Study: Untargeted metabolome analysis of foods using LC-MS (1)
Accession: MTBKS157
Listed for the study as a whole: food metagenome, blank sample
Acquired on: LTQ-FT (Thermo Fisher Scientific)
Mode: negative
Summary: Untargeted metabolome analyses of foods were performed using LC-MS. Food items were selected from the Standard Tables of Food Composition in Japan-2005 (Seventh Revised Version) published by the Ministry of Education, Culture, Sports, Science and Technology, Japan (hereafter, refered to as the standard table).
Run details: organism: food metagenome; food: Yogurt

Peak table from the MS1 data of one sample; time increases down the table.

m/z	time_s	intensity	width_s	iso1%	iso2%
1002.540	1559	1.6e4	16	50	16
956.534	1559	1.5e4	16	46	-
914.496	1562	3.7e4	18	41	9
312.095	1575	1.8e4	18	12	-
1049.466	1578	2.0e4	15	46	14
1035.512	1578	8.3e3	25	53	13
775.384	1593	2.3e4	98	34	6
499.252	1596	7.4e3	19	23	-
860.365	1626	3.6e4	94	34	9
826.386	1626	7.9e3	19	38	9
357.089	1632	5.9e3	26	16	-
655.271	1642	1.2e4	81	-	-
729.284	1642	1.1e4	18	67	-
988.424	1645	1.3e4	100	-	-
217.119	1651	7.2e3	24	8	-
662.300	1654	2.6e4	68	24	5
603.300	1659	3.0e4	52	24	3
218.103	1668	9.4e3	12	-	-
558.290	1668	6.9e3	18	27	-
974.535	1674	3.8e4	14	44	10
774.346	1674	1.1e4	76	-	-
626.723	1674	9.3e3	20	52	-
617.242	1682	3.3e4	20	22	4
1021.451	1682	1.6e4	11	81	-
437.214	1685	3.3e4	17	18	-
560.220	1685	7.8e3	26	21	-
461.172	1688	9.4e3	26	16	-
816.411	1694	1.0e4	18	38	9
804.463	1697	6.8e3	15	34	-
1092.483	1703	1.6e4	15	52	12
986.340	1706	6.1e3	66	48	22
517.215	1709	1.8e4	18	21	-
970.378	1709	6.4e3	69	39	14
277.119	1712	8.0e3	22	13	-
932.391	1712	7.4e3	28	50	-
994.054	1721	2.0e4	16	90	-
1017.056	1721	1.4e4	16	114	-
1042.456	1721	8.7e3	26	93	-
1149.583	1724	1.1e4	58	58	-
733.462	1731	7.7e3	17	37	-
